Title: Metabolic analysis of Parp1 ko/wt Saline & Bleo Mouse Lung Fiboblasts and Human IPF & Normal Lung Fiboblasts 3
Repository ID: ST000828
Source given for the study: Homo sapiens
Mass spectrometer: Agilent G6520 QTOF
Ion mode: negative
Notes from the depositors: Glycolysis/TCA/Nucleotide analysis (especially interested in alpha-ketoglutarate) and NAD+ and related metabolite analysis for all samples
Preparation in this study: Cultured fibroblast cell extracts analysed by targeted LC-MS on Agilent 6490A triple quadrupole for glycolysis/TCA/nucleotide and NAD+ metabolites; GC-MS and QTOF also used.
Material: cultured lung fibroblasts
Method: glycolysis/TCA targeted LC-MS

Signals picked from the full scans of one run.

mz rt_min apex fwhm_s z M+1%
171.137 16.99 8.7e2 27 - -
309.100 17.00 1.0e3 9 - -
241.216 17.00 9.3e2 23 - -
489.276 17.00 5.4e2 6 - -
214.915 17.00 5.2e2 17 - -
310.904 17.00 4.8e2 17 - -
909.056 17.00 4.6e2 35 - -
635.362 17.02 5.1e2 8 - -
193.055 17.04 9.1e2 10 - -
1080.009 17.04 6.7e2 63 - -
173.079 17.04 5.9e2 8 - -
939.992 17.04 5.3e2 19 - -
335.900 17.04 5.0e2 23 - -
289.910 17.04 4.6e2 10 - -
174.986 17.05 7.0e2 10 - -
884.004 17.05 5.4e2 19 - -
285.099 17.07 1.1e3 67 - -
235.179 17.07 8.6e2 36 - -
257.925 17.07 6.7e2 20 - -
208.071 17.07 6.6e2 41 - -
433.291 17.07 6.1e2 62 - -
116.071 17.09 4.8e2 33 - -
187.096 17.10 1.0e3 19 - -
364.886 17.12 7.7e2 12 - -
238.978 17.14 6.5e2 7 - -
136.891 17.14 6.1e2 17 - -
227.203 17.14 5.9e2 8 - -
285.095 17.15 8.2e2 10 - -
135.028 17.15 5.2e2 12 - -
171.101 17.15 5.1e2 24 - -
223.022 17.15 5.1e2 8 - -
174.954 17.17 9.0e2 23 - -
728.992 17.17 4.7e2 27 - -
255.820 17.17 4.7e2 20 - -
134.017 17.19 9.3e2 12 - -
71.013 17.19 8.0e2 12 - -
299.005 17.19 6.7e2 28 - -
305.023 17.19 4.8e2 13 - -
635.355 17.20 5.4e2 44 - -
269.247 17.20 4.6e2 10 - -
